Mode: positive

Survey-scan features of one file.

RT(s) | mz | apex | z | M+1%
881 | 137.973 | 1.7e1 | - | -
881 | 737.377 | 1.3e1 | - | -
881 | 282.915 | 1.4e1 | - | -
881 | 512.523 | 1.1e1 | - | -
882 | 142.992 | 2.3e1 | - | -
882 | 639.161 | 1.9e1 | - | -
882 | 117.961 | 1.3e1 | - | -
882 | 632.615 | 1.2e1 | - | -
882 | 578.583 | 1.4e1 | - | -
882 | 242.892 | 1.1e1 | - | -
883 | 574.544 | 1.3e1 | - | -
883 | 586.526 | 9.1e0 | - | -
883 | 270.101 | 1.3e1 | - | -
884 | 241.886 | 4.9e1 | - | -
884 | 539.203 | 1.7e1 | - | -
884 | 284.918 | 3.5e1 | - | -
884 | 468.454 | 1.5e1 | - | -
885 | 243.894 | 6.2e1 | - | -
885 | 113.966 | 3.1e1 | - | -
885 | 144.987 | 2.6e1 | - | -
885 | 614.459 | 8.1e0 | - | -
885 | 647.638 | 8.1e0 | - | -
885 | 494.479 | 2.7e1 | - | -
886 | 313.276 | 1.9e1 | - | -
886 | 574.552 | 1.4e1 | - | -
886 | 633.618 | 1.0e1 | - | -
886 | 540.545 | 1.4e1 | - | -
886 | 608.621 | 1.2e1 | - | -
887 | 518.465 | 1.7e1 | - | -
887 | 606.600 | 1.2e1 | - | -
887 | 620.616 | 1.6e1 | - | -
887 | 636.674 | 1.2e1 | - | -
888 | 245.884 | 3.3e1 | - | -
888 | 178.994 | 2.0e1 | - | -
888 | 125.970 | 1.3e1 | - | -
888 | 185.991 | 9.1e0 | - | -
888 | 535.505 | 1.9e1 | - | -
888 | 285.218 | 1.0e1 | - | -
889 | 113.969 | 3.7e1 | - | -
889 | 532.491 | 1.7e1 | - | -
889 | 244.895 | 1.1e1 | - | -
889 | 591.571 | 8.6e0 | - | -
890 | 562.552 | 1.7e1 | - | -
890 | 512.518 | 1.7e1 | - | -
890 | 102.129 | 1.4e1 | - | -
890 | 478.446 | 1.4e1 | - | -
890 | 582.606 | 1.6e1 | - | -
890 | 468.475 | 1.6e1 | - | -
890 | 927.238 | 1.1e1 | - | -
891 | 283.281 | 2.6e1 | - | -
891 | 494.822 | 2.1e1 | - | -
891 | 154.978 | 2.8e1 | - | -
891 | 554.558 | 2.0e1 | - | -
891 | 590.565 | 1.8e1 | - | -
891 | 156.997 | 1.3e1 | - | -
892 | 566.572 | 2.0e1 | - | -
892 | 635.633 | 1.6e1 | - | -
892 | 195.998 | 1.2e1 | - | -
892 | 616.578 | 9.1e0 | - | -
892 | 560.534 | 1.9e1 | - | -
892 | 639.168 | 1.4e1 | - | -
892 | 456.451 | 9.1e0 | - | -
893 | 282.912 | 1.6e1 | - | -
893 | 518.475 | 1.6e1 | - | -
893 | 159.971 | 1.0e1 | - | -
893 | 153.955 | 8.1e0 | - | -
893 | 522.512 | 2.7e1 | - | -
893 | 576.550 | 2.0e1 | - | -
893 | 100.963 | 1.2e1 | - | -
893 | 649.622 | 9.8e0 | - | -
894 | 101.072 | 3.3e1 | - | -
894 | 167.990 | 1.3e1 | - | -
894 | 110.520 | 1.2e1 | - | -
895 | 492.454 | 1.8e1 | - | -
895 | 604.570 | 1.5e1 | - | -
895 | 637.292 | 1.3e1 | - | -
895 | 295.903 | 1.3e1 | - | -
895 | 128.953 | 9.1e0 | - | -
895 | 498.507 | 2.4e1 | - | -
895 | 494.479 | 2.3e1 | - | -
895 | 608.611 | 2.0e1 | - | -
895 | 574.522 | 2.0e1 | - | -
895 | 146.982 | 1.7e1 | - | -
896 | 254.914 | 1.5e1 | - | -
896 | 181.989 | 8.1e0 | - | -
897 | 142.997 | 3.0e1 | - | -
897 | 532.479 | 1.8e1 | - | -
897 | 494.811 | 1.8e1 | - | -
897 | 622.635 | 1.7e1 | - | -
897 | 630.595 | 1.4e1 | - | -
897 | 650.660 | 1.4e1 | - | -
897 | 715.191 | 1.3e1 | - | -
897 | 103.960 | 1.2e1 | - | -
897 | 207.018 | 9.1e0 | - | -
898 | 552.555 | 2.8e1 | - | -
898 | 580.574 | 1.9e1 | - | -
898 | 485.500 | 9.1e0 | - | -
898 | 928.216 | 8.1e0 | - | -
898 | 651.685 | 8.1e0 | - | -
898 | 142.992 | 3.8e1 | - | -
898 | 453.794 | 2.4e1 | - | -
898 | 550.529 | 2.3e1 | - | -
898 | 482.472 | 2.3e1 | - | -
898 | 470.469 | 1.5e1 | - | -
899 | 101.011 | 2.5e1 | - | -
899 | 494.805 | 1.4e1 | - | -
899 | 523.507 | 1.4e1 | - | -
899 | 185.994 | 1.4e1 | - | -
899 | 602.546 | 1.4e1 | - | -
899 | 539.210 | 1.4e1 | - | -
899 | 273.259 | 1.3e1 | - | -
899 | 619.609 | 1.1e1 | - | -
900 | 339.162 | 2.7e1 | - | -
900 | 520.492 | 2.4e1 | - | -
900 | 639.158 | 1.1e1 | - | -
900 | 590.566 | 2.0e1 | - | -
900 | 101.969 | 1.1e1 | - | -
900 | 102.509 | 1.1e1 | - | -
901 | 164.000 | 2.0e1 | - | -
901 | 240.894 | 1.6e1 | - | -
901 | 535.520 | 1.5e1 | - | -
901 | 544.496 | 1.2e1 | - | -
901 | 247.884 | 1.0e1 | - | -
901 | 656.606 | 8.8e0 | - | -
901 | 313.276 | 1.4e1 | - | -
901 | 452.416 | 1.1e1 | - | -
902 | 554.559 | 2.2e1 | - | -
902 | 335.173 | 2.1e1 | - | -
902 | 456.463 | 1.7e1 | - | -
902 | 516.462 | 1.1e1 | - | -
902 | 530.485 | 1.1e1 | - | -
902 | 187.985 | 8.7e0 | - | -
902 | 552.547 | 3.2e1 | - | -
902 | 624.664 | 2.3e1 | - | -
902 | 622.646 | 2.3e1 | - | -
902 | 589.560 | 1.1e1 | - | -
903 | 594.594 | 3.0e1 | - | -
903 | 508.481 | 2.9e1 | - | -
903 | 568.573 | 2.6e1 | - | -
903 | 114.020 | 2.4e1 | - | -
903 | 509.508 | 1.8e1 | - | -
903 | 558.499 | 1.6e1 | - | -
903 | 572.525 | 1.5e1 | - | -
903 | 242.887 | 1.3e1 | - | -
903 | 565.547 | 1.2e1 | - | -
904 | 520.488 | 3.7e1 | - | -
904 | 524.515 | 3.7e1 | - | -
904 | 156.995 | 2.1e1 | - | -
904 | 124.968 | 1.8e1 | - | -
904 | 636.633 | 1.7e1 | - | -
904 | 314.901 | 1.5e1 | - | -
904 | 539.534 | 1.4e1 | - | -
904 | 533.478 | 1.1e1 | - | -
904 | 111.282 | 9.5e0 | - | -
904 | 536.520 | 3.3e1 | - | -
904 | 606.595 | 3.2e1 | - | -
904 | 512.514 | 2.2e1 | - | -
904 | 113.521 | 1.7e1 | - | -
904 | 188.983 | 1.5e1 | - | -
904 | 927.241 | 1.3e1 | - | -
904 | 514.517 | 1.2e1 | - | -
905 | 245.881 | 4.1e1 | - | -
905 | 560.514 | 2.4e1 | - | -
905 | 495.482 | 1.4e1 | - | -
905 | 547.491 | 1.2e1 | - | -
905 | 313.911 | 3.7e1 | - | -
905 | 125.970 | 1.6e1 | - | -
906 | 284.922 | 4.1e1 | - | -
906 | 163.997 | 3.1e1 | - | -
906 | 506.482 | 2.8e1 | - | -
906 | 715.206 | 1.8e1 | - | -
906 | 537.523 | 1.8e1 | - | -
906 | 308.295 | 1.6e1 | - | -
906 | 650.666 | 1.3e1 | - | -
906 | 241.893 | 5.6e1 | - | -
906 | 101.511 | 5.0e1 | - | -
906 | 142.993 | 3.8e1 | - | -
906 | 578.576 | 3.4e1 | - | -
907 | 532.483 | 2.7e1 | - | -
907 | 620.617 | 2.5e1 | - | -
907 | 185.991 | 2.0e1 | - | -
907 | 109.523 | 1.8e1 | - | -
907 | 109.022 | 1.6e1 | - | -
907 | 145.961 | 5.7e1 | - | -
907 | 138.984 | 4.5e1 | - | -
907 | 508.496 | 2.9e1 | - | -
907 | 512.525 | 2.1e1 | - | -
907 | 570.600 | 8.1e0 | - | -
908 | 551.547 | 2.4e1 | - | -
908 | 660.647 | 1.6e1 | - | -
908 | 201.009 | 1.4e1 | - | -
908 | 560.525 | 2.5e1 | - | -
908 | 630.588 | 1.9e1 | - | -
908 | 101.968 | 1.1e1 | - | -
908 | 511.514 | 1.1e1 | - | -
909 | 536.518 | 3.7e1 | - | -
909 | 183.973 | 3.5e1 | - | -
909 | 574.548 | 2.4e1 | - | -
909 | 480.467 | 2.0e1 | - | -
909 | 103.959 | 1.9e1 | - | -
909 | 112.968 | 1.8e1 | - | -
909 | 187.986 | 1.1e1 | - | -
909 | 586.524 | 1.0e1 | - | -
910 | 498.501 | 2.7e1 | - | -
910 | 518.475 | 1.5e1 | - | -
910 | 675.673 | 1.0e1 | - | -
910 | 117.964 | 2.9e1 | - | -
910 | 496.489 | 2.8e1 | - | -
910 | 102.131 | 1.6e1 | - | -
910 | 649.656 | 1.5e1 | - | -
910 | 581.585 | 1.4e1 | - | -
911 | 512.520 | 3.4e1 | - | -
911 | 137.969 | 3.2e1 | - | -
911 | 494.472 | 3.2e1 | - | -
911 | 618.600 | 2.3e1 | - | -
911 | 579.571 | 1.4e1 | - | -
911 | 542.573 | 9.1e0 | - | -
911 | 454.817 | 9.1e0 | - | -
911 | 165.993 | 5.5e1 | - | -
911 | 606.604 | 3.2e1 | - | -
911 | 552.563 | 3.2e1 | - | -
911 | 592.592 | 3.0e1 | - | -
911 | 114.017 | 2.5e1 | - | -
911 | 110.525 | 2.0e1 | - | -
911 | 102.511 | 1.4e1 | - | -
911 | 505.471 | 1.1e1 | - | -
912 | 538.540 | 4.1e1 | 1 | 43
912 | 101.013 | 4.1e1 | - | -
912 | 562.535 | 3.5e1 | - | -
912 | 100.961 | 3.2e1 | - | -
912 | 572.530 | 2.2e1 | - | -
912 | 285.913 | 1.8e1 | - | -
912 | 535.501 | 1.5e1 | - | -
912 | 163.995 | 3.1e1 | - | -
912 | 715.199 | 2.2e1 | - | -
912 | 624.632 | 2.1e1 | - | -
912 | 658.632 | 1.8e1 | - | -
912 | 639.674 | 1.0e1 | - | -
913 | 140.964 | 3.9e1 | - | -
913 | 183.966 | 3.0e1 | - | -
913 | 546.506 | 2.7e1 | - | -
913 | 622.633 | 2.6e1 | - | -
913 | 483.481 | 1.0e1 | - | -
913 | 145.960 | 5.3e1 | - | -
913 | 165.996 | 4.7e1 | - | -
913 | 117.966 | 2.7e1 | - | -
913 | 568.600 | 2.5e1 | - | -
913 | 167.991 | 2.2e1 | - | -
913 | 109.522 | 1.5e1 | - | -
914 | 497.511 | 2.0e1 | - | -
914 | 142.991 | 5.2e1 | - | -
914 | 580.587 | 3.9e1 | - | -
914 | 595.604 | 1.8e1 | - | -
914 | 675.632 | 1.1e1 | - | -
915 | 608.610 | 3.3e1 | - | -
915 | 498.510 | 2.7e1 | - | -
915 | 156.992 | 2.5e1 | - | -
915 | 594.613 | 2.5e1 | - | -
915 | 589.237 | 2.2e1 | - | -
915 | 287.897 | 1.9e1 | - | -
915 | 541.568 | 1.4e1 | - | -
915 | 631.614 | 1.1e1 | - | -
915 | 476.422 | 9.1e0 | - | -
915 | 534.506 | 3.2e1 | - | -
915 | 338.354 | 3.0e1 | - | -
915 | 196.002 | 1.1e1 | - | -
916 | 146.985 | 3.9e1 | - | -
916 | 520.479 | 2.5e1 | - | -
916 | 610.612 | 2.0e1 | - | -
916 | 242.894 | 1.5e1 | - | -
916 | 569.585 | 1.2e1 | - | -
916 | 244.894 | 1.1e1 | - | -
916 | 186.987 | 6.0e1 | - | -
916 | 284.915 | 3.9e1 | - | -
916 | 548.515 | 3.8e1 | - | -
916 | 596.618 | 3.8e1 | 1 | 33
916 | 618.609 | 3.2e1 | - | -
916 | 636.646 | 2.6e1 | - | -
916 | 619.436 | 8.1e0 | - | -
917 | 524.518 | 4.8e1 | - | -
917 | 453.789 | 3.2e1 | - | -
917 | 224.993 | 2.7e1 | - | -
917 | 634.636 | 2.6e1 | - | -
917 | 100.964 | 2.4e1 | - | -
917 | 592.273 | 2.4e1 | - | -
917 | 282.916 | 2.1e1 | - | -
917 | 125.972 | 1.4e1 | - | -
917 | 445.832 | 9.7e0 | - | -
918 | 522.505 | 4.3e1 | 1 | 52
918 | 142.995 | 3.2e1 | - | -
918 | 635.649 | 2.1e1 | - | -
918 | 547.504 | 1.7e1 | - | -
918 | 111.280 | 9.7e0 | - | -
918 | 536.516 | 4.6e1 | - | -
918 | 622.630 | 2.7e1 | - | -
918 | 574.525 | 2.6e1 | - | -
918 | 101.970 | 1.3e1 | - | -
918 | 521.491 | 1.3e1 | - | -
918 | 485.494 | 9.1e0 | - | -
919 | 138.982 | 3.9e1 | - | -
919 | 246.885 | 1.2e1 | - | -
919 | 590.579 | 3.2e1 | - | -
919 | 509.490 | 1.8e1 | - | -
919 | 273.167 | 1.2e1 | - | -
919 | 128.955 | 1.2e1 | - | -
919 | 389.810 | 1.0e1 | - | -
920 | 536.523 | 4.4e1 | - | -
920 | 608.618 | 3.8e1 | 1 | 57
920 | 568.586 | 2.9e1 | - | -
920 | 518.476 | 2.0e1 | - | -
920 | 690.683 | 1.7e1 | - | -
920 | 569.573 | 1.6e1 | - | -
920 | 454.803 | 1.3e1 | - | -
920 | 625.658 | 1.0e1 | - | -
920 | 170.985 | 8.1e0 | - | -
920 | 588.560 | 3.3e1 | - | -
920 | 112.973 | 2.0e1 | - | -
920 | 402.821 | 1.4e1 | - | -
920 | 617.601 | 1.1e1 | - | -
921 | 560.525 | 3.3e1 | - | -
921 | 555.578 | 1.6e1 | - | -
921 | 548.524 | 4.5e1 | - | -
921 | 562.543 | 4.4e1 | - | -
921 | 284.919 | 4.1e1 | - | -
921 | 617.593 | 1.7e1 | - | -
921 | 541.574 | 1.4e1 | - | -
921 | 708.725 | 1.0e1 | - | -
922 | 496.484 | 3.6e1 | - | -
922 | 604.586 | 3.5e1 | - | -
922 | 512.532 | 2.9e1 | - | -
922 | 163.999 | 2.6e1 | - | -
922 | 468.458 | 1.8e1 | - | -
922 | 244.893 | 1.6e1 | - | -
922 | 603.581 | 1.4e1 | - | -
922 | 670.609 | 1.1e1 | - | -
922 | 186.983 | 5.7e1 | - | -
922 | 618.599 | 3.4e1 | - | -
922 | 551.534 | 2.3e1 | - | -
922 | 656.601 | 1.4e1 | - | -
922 | 136.023 | 8.4e0 | - | -
923 | 256.915 | 2.1e1 | - | -
923 | 117.963 | 1.8e1 | - | -
923 | 684.672 | 1.3e1 | - | -
923 | 624.643 | 2.5e1 | - | -
923 | 563.535 | 2.4e1 | - | -
923 | 286.898 | 1.8e1 | - | -
923 | 645.614 | 1.6e1 | - | -
923 | 285.907 | 1.1e1 | - | -
923 | 112.968 | 1.0e1 | - | -
924 | 508.493 | 4.5e1 | - | -
924 | 313.913 | 4.2e1 | - | -
924 | 520.495 | 2.9e1 | - | -
924 | 498.515 | 2.4e1 | - | -
924 | 178.996 | 2.3e1 | - | -
924 | 528.559 | 1.3e1 | - | -
924 | 573.524 | 1.0e1 | - | -
924 | 538.539 | 5.2e1 | - | -
924 | 522.514 | 4.3e1 | - | -
924 | 576.551 | 4.0e1 | 1 | 41
924 | 109.523 | 1.8e1 | - | -
924 | 584.500 | 1.8e1 | - | -
924 | 583.608 | 1.5e1 | - | -
924 | 102.514 | 1.4e1 | - | -
924 | 122.968 | 1.3e1 | - | -
925 | 562.533 | 4.8e1 | - | -
925 | 594.599 | 4.4e1 | - | -
925 | 453.789 | 3.0e1 | - | -
925 | 137.970 | 2.9e1 | - | -
925 | 182.196 | 1.7e1 | - | -
925 | 299.902 | 1.7e1 | - | -
925 | 428.839 | 1.2e1 | - | -
926 | 590.578 | 4.0e1 | - | -
926 | 592.589 | 3.9e1 | - | -
926 | 284.913 | 2.6e1 | - | -
926 | 523.506 | 1.7e1 | - | -
926 | 138.983 | 4.4e1 | - | -
926 | 562.543 | 4.4e1 | - | -
926 | 606.588 | 4.3e1 | - | -
926 | 140.965 | 3.1e1 | - | -
926 | 103.960 | 3.0e1 | - | -
926 | 525.525 | 2.1e1 | - | -
926 | 302.912 | 1.8e1 | - | -
926 | 159.968 | 1.1e1 | - | -
926 | 111.284 | 8.4e0 | - | -
927 | 572.530 | 2.6e1 | - | -
927 | 591.571 | 2.4e1 | - | -
927 | 579.565 | 2.3e1 | - | -
927 | 511.514 | 2.2e1 | - | -
927 | 179.996 | 1.2e1 | - | -
927 | 552.555 | 5.0e1 | - | -
927 | 582.598 | 4.4e1 | - | -
927 | 115.970 | 4.2e1 | - | -
927 | 185.988 | 1.2e1 | - | -
927 | 471.471 | 8.1e0 | - | -
928 | 622.620 | 4.2e1 | 1 | 46
928 | 554.576 | 3.7e1 | - | -
928 | 596.615 | 3.3e1 | - | -
928 | 636.655 | 3.3e1 | 1 | 59
928 | 558.516 | 2.3e1 | - | -
928 | 494.799 | 1.7e1 | - | -
